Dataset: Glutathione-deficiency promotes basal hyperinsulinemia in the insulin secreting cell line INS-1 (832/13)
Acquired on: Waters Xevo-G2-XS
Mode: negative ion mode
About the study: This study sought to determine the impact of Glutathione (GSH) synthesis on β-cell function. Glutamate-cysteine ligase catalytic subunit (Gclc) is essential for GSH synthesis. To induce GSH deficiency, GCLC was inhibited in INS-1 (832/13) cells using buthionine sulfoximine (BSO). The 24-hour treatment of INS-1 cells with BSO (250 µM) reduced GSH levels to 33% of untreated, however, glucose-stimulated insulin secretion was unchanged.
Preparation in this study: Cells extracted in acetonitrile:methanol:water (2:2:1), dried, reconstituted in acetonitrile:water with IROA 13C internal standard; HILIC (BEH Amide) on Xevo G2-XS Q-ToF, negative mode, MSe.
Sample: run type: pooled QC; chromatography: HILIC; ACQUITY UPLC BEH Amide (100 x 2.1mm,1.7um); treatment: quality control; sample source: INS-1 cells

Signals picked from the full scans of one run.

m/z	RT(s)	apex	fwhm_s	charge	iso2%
922.655	44	7.8e4	1	1	-
315.254	44	7.1e4	2	-	-
390.266	44	5.4e4	2	-	-
342.264	44	5.0e4	1	-	-
808.577	44	4.5e4	3	-	-
569.434	44	4.2e4	2	1	-
849.567	44	4.2e4	3	-	-
906.620	44	3.7e4	2	-	-
938.688	44	3.3e4	1	-	-
918.623	44	3.0e4	2	-	-
920.637	44	2.9e4	2	-	-
898.653	44	2.9e4	2	-	-
449.325	44	2.4e4	2	-	-
916.612	44	1.7e4	2	-	-
445.274	44	1.2e4	3	-	-
491.286	44	1.2e4	3	-	-
707.473	44	1.2e4	2	-	-
894.621	45	9.5e4	4	1	-
902.687	45	7.6e4	2	-	-
821.572	45	7.3e4	3	-	-
758.513	45	6.5e4	1	-	-
874.654	45	6.2e4	6	1	-
772.811	45	6.1e4	1	-	-
779.550	45	5.4e4	3	-	-
848.558	45	4.3e4	2	-	-
904.606	45	3.9e4	2	-	-
862.568	45	3.6e4	3	1	-
782.565	45	3.0e4	3	-	-
462.298	45	2.5e4	2	-	-
888.580	45	2.2e4	2	1	-
436.284	45	2.2e4	2	-	-
837.546	45	2.1e4	2	-	-
480.310	45	1.7e4	3	-	-
478.293	45	9.7e3	4	-	-
695.469	45	4.7e4	3	-	-
303.232	45	4.6e4	3	1	-
732.498	45	4.4e4	2	-	-
327.233	45	3.4e4	2	-	-
696.485	45	3.1e4	3	-	-
694.479	45	2.3e4	3	-	-
784.588	45	2.0e4	3	-	-
697.483	45	6.9e4	4	-	-
754.539	45	4.6e4	4	1	-
710.477	45	3.7e4	3	1	-
723.004	45	1.4e4	1	-	-
657.452	45	5.8e3	3	-	-
790.831	45	9.1e4	3	-	-
699.496	45	7.0e4	3	-	-
756.553	45	6.7e4	4	1	-
698.492	45	5.3e4	3	-	-
673.478	45	3.0e4	4	1	13
765.033	45	2.2e4	1	-	-
669.451	45	2.2e4	4	1	-
763.018	45	2.0e4	2	-	-
704.463	45	1.3e4	4	-	-
685.480	45	1.3e4	3	-	-
767.039	45	5.6e3	2	-	-
730.539	46	9.4e4	4	1	-
671.465	46	7.7e4	3	1	-
712.492	46	7.7e4	3	1	-
700.498	46	6.8e4	4	1	-
728.525	46	6.0e4	4	1	-
710.484	46	4.0e4	2	1	-
645.448	46	2.9e4	4	1	12
738.785	46	2.5e4	3	-	-
253.217	46	1.2e4	5	-	-
659.464	46	9.4e3	3	-	-
452.276	46	5.7e3	2	-	-
702.508	46	4.2e4	8	1	-
686.479	46	4.1e4	4	1	-
731.541	46	3.4e4	4	-	-
644.435	46	7.9e3	4	-	-
742.816	46	7.3e3	4	-	-
690.505	46	3.8e4	23	-	-
662.475	46	9.3e3	18	-	-
660.464	46	8.6e3	4	1	-
860.629	47	5.8e3	7	-	-
716.796	47	2.3e4	6	-	-
836.572	48	1.1e4	11	-	-
907.626	48	6.9e3	20	-	-
776.830	48	1.3e4	7	-	-
282.251	48	8.6e3	9	-	-
1014.809	48	5.3e3	3	-	-
719.485	49	1.6e4	2	-	-
143.228	49	2.5e4	2	-	-
1014.814	50	6.0e3	8	-	-
249.112	50	6.5e3	9	-	-
986.780	50	5.2e3	12	1	-
171.137	50	2.9e4	3	1	-
340.203	50	8.3e3	43	-	-
834.566	50	6.5e3	4	-	-
129.091	51	1.2e4	8	-	-
1064.826	51	5.6e3	26	-	-
834.581	51	6.8e3	2	-	-
661.519	51	5.6e3	5	-	-
311.168	52	3.9e4	84	1	-
809.539	52	6.5e3	4	-	-
796.528	53	4.8e4	3	-	-
255.088	53	1.3e4	10	1	-
811.563	53	8.2e3	11	-	-
